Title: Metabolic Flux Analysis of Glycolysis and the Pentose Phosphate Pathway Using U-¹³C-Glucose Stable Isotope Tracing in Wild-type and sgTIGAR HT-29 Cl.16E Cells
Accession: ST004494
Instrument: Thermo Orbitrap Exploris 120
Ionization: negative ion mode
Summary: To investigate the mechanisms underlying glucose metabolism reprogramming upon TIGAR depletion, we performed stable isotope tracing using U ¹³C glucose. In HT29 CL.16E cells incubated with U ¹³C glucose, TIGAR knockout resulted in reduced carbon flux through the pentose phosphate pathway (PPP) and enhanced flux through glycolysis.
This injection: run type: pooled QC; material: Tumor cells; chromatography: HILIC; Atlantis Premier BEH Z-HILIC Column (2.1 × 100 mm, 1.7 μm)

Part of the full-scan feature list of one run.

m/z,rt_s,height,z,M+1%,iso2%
630.4849,23,9.5e5,1,44,-
864.5755,23,9.3e5,-,-,-
819.5512,23,8.6e5,-,-,-
804.6122,23,7.6e5,-,-,-
75.9219,23,6.8e5,-,-,-
852.6116,23,6.6e5,-,-,-
691.2114,23,6.1e5,-,-,-
824.5813,23,5.1e5,1,56,-
268.9831,23,5.0e5,-,-,-
667.2807,23,4.8e5,-,-,-
409.2361,23,3.1e5,-,-,-
395.2439,23,2.8e5,-,-,-
184.9843,23,1.2e6,-,-,-
200.0120,23,1.1e6,-,-,-
307.2643,23,8.5e5,-,-,-
91.0301,23,8.5e5,-,-,-
866.5905,23,6.5e5,1,65,-
836.5448,23,4.2e5,-,-,-
1013.7981,23,3.7e5,1,87,-
212.0751,23,3.4e5,-,-,-
607.2307,23,3.2e5,-,-,-
693.2969,23,3.0e5,-,-,-
277.2173,23,1.5e6,-,-,-
269.2800,23,1.2e6,-,-,-
158.0611,23,1.1e6,-,-,-
802.5970,23,1.1e6,1,53,-
271.2866,23,1.0e6,-,-,-
840.5760,23,9.9e5,1,61,-
267.2732,23,7.8e5,-,-,-
838.5603,23,7.7e5,-,-,-
812.5446,23,6.8e5,-,-,-
820.5982,23,6.7e5,-,-,-
187.0976,23,6.7e5,-,-,-
166.0510,23,6.5e5,-,-,-
786.5290,23,4.6e5,-,-,-
826.5967,23,4.5e5,-,-,-
193.0870,23,4.0e5,-,-,-
267.2642,24,1.6e6,-,-,-
722.5139,24,1.5e6,-,-,-
842.5914,24,1.3e6,-,-,-
802.5602,24,1.0e6,1,63,-
653.2651,24,7.6e5,-,-,-
87.8405,24,7.0e5,-,-,-
774.5663,24,6.3e5,1,56,-
293.2890,24,5.1e5,-,-,-
112.9856,24,5.0e5,-,-,-
872.5635,24,4.2e5,-,-,-
300.0876,24,3.5e5,-,-,-
748.5279,24,1.7e6,1,41,-
321.2200,24,1.1e6,-,-,-
370.2784,24,1.0e6,-,-,-
239.2017,24,9.0e5,-,-,-
238.0721,24,8.4e5,-,-,-
277.1445,24,8.4e5,-,-,-
149.0096,24,8.2e5,-,-,-
152.0353,24,5.5e5,-,-,-
343.2278,24,5.1e5,-,-,-
218.9862,24,4.8e5,-,-,-
655.2618,24,4.5e5,-,-,-
760.4920,24,4.3e5,-,-,-
827.5949,24,4.2e5,-,-,-
986.7784,24,4.1e5,-,-,-
899.5825,24,3.7e5,-,-,-
90.8427,24,3.3e5,-,-,-
90.9552,24,2.6e5,-,-,-
87.7281,24,2.4e5,-,-,-
814.5606,24,1.4e6,1,40,-
299.0264,24,1.2e6,-,-,-
846.6134,24,9.8e5,-,-,-
269.2710,24,9.6e5,-,-,-
335.2204,24,8.4e5,-,-,-
736.4924,24,7.3e5,-,-,-
309.2047,24,7.2e5,-,-,-
149.0609,24,6.5e5,-,-,-
265.2576,24,6.4e5,-,-,-
422.3275,24,5.4e5,-,-,-
1012.7939,24,5.0e5,-,-,-
73.0295,24,5.0e5,-,-,-
748.5497,24,4.3e5,1,67,-
283.2279,24,4.2e5,-,-,-
298.1296,24,4.2e5,-,-,-
792.5320,24,4.0e5,-,-,-
984.7628,24,3.9e5,-,-,-
738.5071,24,3.7e5,-,-,-
87.9521,24,3.5e5,-,-,-
740.5233,24,3.2e5,-,-,-
326.2700,24,2.9e5,-,-,-
813.5481,24,2.8e5,-,-,-
801.5780,24,2.7e5,-,-,-
313.2749,24,2.4e5,-,-,-
354.2472,25,1.3e6,1,31,-
357.1495,25,1.3e6,1,29,-
799.5607,25,9.4e5,-,-,-
804.5768,25,8.8e5,1,49,-
772.5300,25,8.6e5,-,-,-
87.8406,25,8.1e5,-,-,-
90.7313,25,8.1e5,-,-,-
723.5164,25,7.6e5,-,-,-
237.1860,25,7.3e5,-,-,-
715.5113,25,7.0e5,1,46,-
321.2436,25,5.8e5,-,-,-
556.2680,25,5.5e5,-,-,-
793.5352,25,5.3e5,1,51,-
534.2837,25,4.5e5,-,-,-
87.6166,25,4.4e5,-,-,-
580.2678,25,3.9e5,-,-,-
761.5161,25,3.9e5,-,-,-
84.7260,25,3.5e5,-,-,-
339.1812,25,3.2e5,-,-,-
800.5823,25,3.1e5,-,-,-
873.5664,25,3.1e5,-,-,-
847.5824,25,2.5e5,-,-,-
281.1394,25,2.0e5,-,-,-
776.5449,25,8.9e5,1,38,-
830.5919,25,7.5e5,1,61,-
771.5296,25,7.2e5,-,-,-
223.1704,25,6.7e5,-,-,-
299.1495,25,5.2e5,-,-,-
805.6158,25,4.8e5,-,-,-
323.2340,25,3.8e5,-,-,-
433.3324,25,3.6e5,-,-,-
354.3011,25,2.3e5,-,-,-
114.0560,25,2.2e5,-,-,-
295.2279,25,1.4e6,-,-,-
342.2472,25,1.3e6,1,20,-
319.2279,25,8.6e5,-,-,-
248.9733,25,8.3e5,-,-,-
169.0870,25,3.8e5,-,-,-
197.0204,25,3.7e5,-,-,-
765.5039,25,3.5e5,-,-,-
734.4977,25,3.5e5,-,-,-
745.5145,25,3.3e5,-,-,-
154.0635,25,1.9e5,-,-,-
144.0455,25,1.8e6,-,-,-
195.1390,25,1.8e6,1,16,-
773.5467,25,8.9e5,1,74,-
686.4765,25,5.3e5,-,-,-
195.0663,25,4.4e5,-,-,-
793.5696,25,4.2e5,-,-,-
223.1340,25,3.9e5,-,-,-
136.0166,25,3.0e5,-,-,-
766.5149,25,2.8e5,-,-,-
766.5382,25,2.7e5,-,-,-
197.1546,26,8.2e5,-,-,-
765.5480,26,7.7e5,-,-,-
151.0401,26,6.0e5,-,-,-
742.5389,26,5.5e5,1,58,-
349.1444,26,4.1e5,-,-,-
226.1894,26,4.0e5,-,-,-
800.5628,26,3.8e5,-,-,-
273.1707,26,3.3e5,-,-,-
413.2091,26,3.2e5,-,-,-
293.2122,26,2.7e5,-,-,-
830.6276,26,2.6e5,-,-,-
554.2523,26,2.1e5,-,-,-
146.0248,26,2.0e5,-,-,-
351.1236,26,1.8e5,-,-,-
736.5131,26,1.4e6,1,42,-
224.0564,26,1.3e6,-,-,-
714.5079,26,1.3e6,-,-,-
207.1390,26,4.1e5,-,-,-
281.1734,26,3.7e5,-,-,-
791.5198,26,2.9e5,-,-,-
871.5508,26,1.8e5,-,-,-
708.4460,26,1.7e6,1,57,13
706.4300,26,1.0e6,1,40,-
317.2122,26,5.7e5,-,-,-
255.1966,26,5.6e5,-,-,-
94.0047,26,4.9e5,-,-,-
898.5788,26,4.3e5,-,-,-
694.4663,26,4.3e5,-,-,-
716.5244,26,3.3e5,-,-,-
201.0255,26,3.0e5,-,-,-
235.1703,26,3.0e5,-,-,-
255.2259,26,3.0e5,-,-,-
314.2160,26,2.8e5,-,-,-
273.1343,26,2.4e5,-,-,-
477.3432,26,2.3e5,-,-,-
388.2704,26,2.3e5,-,-,-
341.2697,26,2.2e5,-,-,-
900.5930,26,2.2e5,-,-,-
734.4609,26,1.4e6,1,49,-
211.1703,26,1.1e6,-,-,-
362.2912,26,3.6e5,-,-,-
285.1344,26,3.2e5,-,-,-
257.2122,26,2.7e5,-,-,-
151.0764,26,2.6e5,-,-,-
687.4799,26,2.1e5,-,-,-
263.1653,26,2.0e5,-,-,-
225.0720,27,8.0e5,-,-,-
311.2228,27,7.1e5,1,34,-
285.2436,27,6.2e5,-,-,-
537.3643,27,3.7e5,1,43,-
267.1966,27,2.7e5,-,-,-
243.1602,27,2.6e5,-,-,-
181.0771,27,2.1e5,-,-,-
267.1577,27,2.1e5,-,-,-
197.1547,27,1.6e6,1,11,-
167.0615,27,6.6e5,-,-,-
328.1191,27,3.4e5,-,-,-
826.5970,27,2.1e5,-,-,-
205.1598,27,1.9e5,-,-,-
680.4144,27,6.1e5,1,38,-
241.1810,27,4.8e5,-,-,-
656.3573,27,2.0e5,1,33,-
281.1429,27,1.9e5,-,-,-
695.4693,27,1.9e5,-,-,-
230.9969,28,7.3e5,-,-,-
84.9907,28,4.7e5,-,-,-
277.1446,28,1.2e6,1,19,-
146.9660,28,9.3e5,-,-,-
761.5817,28,8.2e5,-,-,-
313.2385,28,5.5e5,-,-,-
182.0095,28,4.5e5,-,-,-
534.3200,28,2.7e5,-,-,-
315.1966,28,2.1e5,-,-,-
265.1574,28,1.8e5,-,-,-
251.1653,28,1.2e6,1,15,-
273.6289,28,2.9e5,-,-,-
283.1339,28,2.7e5,-,-,-
610.3627,28,2.7e5,-,-,-
611.3310,28,1.8e5,-,-,-
93.0094,28,9.1e5,-,-,-
654.3413,28,2.7e5,1,43,-
108.0455,28,2.3e5,-,-,-
371.0593,28,2.2e5,-,-,-
508.3047,28,2.0e5,-,-,-
162.9824,29,1.1e6,-,-,-
227.1653,29,5.1e5,1,19,-
253.1234,29,4.9e5,-,-,-
762.5847,29,3.9e5,1,28,-
760.5692,29,2.9e5,-,-,-
349.2019,29,1.8e5,-,-,-
183.1390,29,1.1e6,1,12,-
273.1272,29,8.4e5,-,-,-
295.1340,29,6.2e5,1,26,-
630.3413,29,2.9e5,1,40,-
255.1238,29,2.9e5,-,-,-
469.3646,29,2.0e5,-,-,-
165.9790,29,1.9e5,-,-,-
594.3413,29,1.9e5,-,-,-
215.0020,29,1.6e6,1,8,-
221.1547,29,1.3e6,1,17,-
309.1706,29,4.6e5,-,-,-
606.3414,29,3.6e5,-,-,-
378.1533,29,3.3e5,-,-,-
135.0452,29,2.9e5,-,-,-
375.1788,29,2.8e5,-,-,-
220.1468,29,2.7e5,-,-,-
211.0563,29,2.3e5,-,-,-
591.3414,29,2.0e5,-,-,-
563.3102,29,2.0e5,-,-,-
582.3418,29,1.1e6,1,37,-
169.1234,29,6.4e5,-,-,-
315.2541,29,3.9e5,1,19,-
733.5503,29,3.0e5,1,52,-
243.1965,30,3.1e5,-,-,-
98.9491,30,2.0e5,-,-,-
225.0076,30,1.4e6,-,-,-
283.1915,30,3.7e5,-,-,-
226.0072,30,1.9e5,-,-,-
239.1263,30,1.5e6,1,12,-
146.9660,30,1.3e6,-,-,-
759.5657,30,6.3e5,-,-,-
281.1759,30,4.4e5,-,-,-
237.1860,30,4.3e5,-,-,-
99.0088,30,2.1e5,-,-,-
414.2133,30,6.9e5,1,18,-
85.9996,30,2.7e5,-,-,-
213.1496,31,7.6e5,1,18,-
167.0201,31,4.5e5,-,-,-
149.0096,31,3.2e5,-,-,-
281.1183,31,2.2e5,-,-,-
181.1234,31,1.9e5,-,-,-
172.0404,31,1.1e6,1,14,-
145.0408,31,3.7e5,-,-,-
637.2506,31,2.0e5,-,-,-
121.0408,31,5.3e5,-,-,-
554.3092,31,5.3e5,1,34,18
225.1496,31,4.3e5,-,-,-
93.0458,31,3.7e5,-,-,-
229.1809,31,1.9e5,-,-,-
269.1395,32,1.8e6,1,18,-
72.9931,32,4.0e5,-,-,-
610.2764,32,3.2e5,-,-,-
203.0019,32,2.8e5,-,-,-
273.1343,32,2.7e5,-,-,-
168.9894,32,1.4e6,-,-,-
538.3515,32,5.0e5,-,-,-
285.2071,32,4.8e5,1,20,-
289.1657,32,4.7e5,-,-,-
270.2075,32,4.2e5,-,-,-
225.1107,32,2.9e5,-,-,-
191.1077,32,2.8e5,-,-,-
613.2507,32,2.6e5,-,-,-
359.0883,32,2.6e5,-,-,-
634.2763,32,2.4e5,-,-,-
244.1376,32,2.3e5,-,-,-
226.0180,32,2.2e5,-,-,-
297.1133,32,2.1e5,-,-,-
136.8917,32,2.0e5,-,-,-
530.2891,32,1.0e6,1,29,-
492.3460,32,6.5e5,1,35,-
885.5499,32,5.0e5,1,42,-
784.5139,32,2.8e5,1,51,-
300.0878,32,2.7e5,-,-,-
153.8686,32,2.6e5,-,-,-
726.4561,32,2.5e5,1,37,-
588.2920,32,2.4e5,-,-,-
608.2607,32,2.4e5,1,37,-
855.5027,32,1.9e5,-,-,-
786.5292,32,1.3e6,1,50,-
760.5139,32,1.2e6,1,47,-
504.2733,32,9.0e5,1,29,-
201.1132,32,8.0e5,-,-,-
861.5499,32,7.6e5,1,55,-
134.8947,32,6.9e5,-,-,-
297.1343,32,6.4e5,-,-,-
883.5346,32,4.2e5,1,69,-
125.0972,32,3.8e5,-,-,-
857.5183,32,3.4e5,1,42,-
201.1496,32,3.4e5,-,-,-
155.1078,32,3.2e5,-,-,-
881.5187,32,3.0e5,1,52,-
492.2732,32,2.9e5,-,-,-
859.5345,32,2.6e5,1,55,-
623.4164,32,2.0e5,-,-,-
909.5501,32,1.8e5,-,-,-
758.4977,33,1.7e6,1,45,-
833.5187,33,1.4e6,1,49,-
835.5347,33,1.4e6,1,48,15
566.3828,33,1.2e6,1,29,-
602.3465,33,9.8e5,1,25,-
199.1340,33,9.5e5,1,17,-
509.2884,33,9.4e5,1,20,-
506.3251,33,9.2e5,1,27,-
732.4822,33,8.9e5,1,51,-
324.2181,33,7.6e5,1,17,-
563.3466,33,6.8e5,1,19,-
568.3989,33,6.4e5,1,42,-
628.3624,33,6.3e5,1,40,-
335.1476,33,6.1e5,-,-,-
215.1653,33,5.3e5,-,-,-
568.3623,33,4.9e5,-,-,-
287.2228,33,4.8e5,-,-,-
604.3625,33,4.7e5,1,38,-
256.1918,33,3.7e5,-,-,-
481.2571,33,3.7e5,-,-,-
375.0342,33,3.4e5,-,-,-
608.3926,33,2.7e5,-,-,-
327.2177,33,2.5e5,-,-,-
483.2728,33,2.2e5,-,-,-
338.1223,33,2.1e5,-,-,-
167.1077,33,2.0e5,-,-,-
752.4718,33,1.9e5,-,-,-
583.3701,33,1.9e5,-,-,-
730.4661,33,1.9e5,-,-,-
367.1551,33,1.8e5,-,-,-
390.3225,33,1.8e5,-,-,-
255.1602,33,1.8e5,-,-,-
526.2943,33,1.8e6,1,32,-
464.3147,33,1.7e6,1,21,-
807.5032,33,1.3e6,1,51,16
185.1183,33,1.1e6,-,-,-
187.1339,33,1.0e6,-,-,-
514.3246,33,9.2e5,1,23,-
626.3464,33,8.9e5,1,34,-
277.0176,33,7.9e5,-,-,-
401.0878,33,7.9e5,-,-,-
578.3465,33,7.2e5,1,32,-
462.2991,33,7.0e5,1,35,-
94.0298,33,6.9e5,-,-,-
537.3310,33,6.7e5,1,33,-
163.0612,33,6.3e5,-,-,-
198.0772,33,6.0e5,-,-,-
249.0322,33,5.8e5,-,-,-
557.3207,33,5.1e5,-,-,-
566.3461,33,5.1e5,1,39,-
805.4873,33,4.8e5,1,60,-
339.0407,33,4.7e5,-,-,-
466.3302,33,4.6e5,-,-,-
345.2282,33,4.6e5,-,-,-
636.3496,33,4.5e5,1,41,-
450.2069,33,4.5e5,-,-,-
540.3309,33,4.1e5,-,-,-
662.3654,33,3.9e5,1,39,-
676.3832,33,3.7e5,-,-,-
678.3993,33,3.6e5,-,-,-
444.1875,33,3.5e5,-,-,-
450.2991,33,3.5e5,-,-,-
365.1176,33,3.4e5,-,-,-
583.3350,33,3.4e5,-,-,-
600.3309,33,3.3e5,1,50,-
341.0378,33,3.3e5,-,-,-
502.2577,33,3.3e5,-,-,-
513.2024,33,3.0e5,-,-,-
197.1183,33,3.0e5,-,-,-
227.1289,33,2.9e5,-,-,-
295.1553,33,2.9e5,-,-,-
779.4719,33,2.8e5,1,57,-
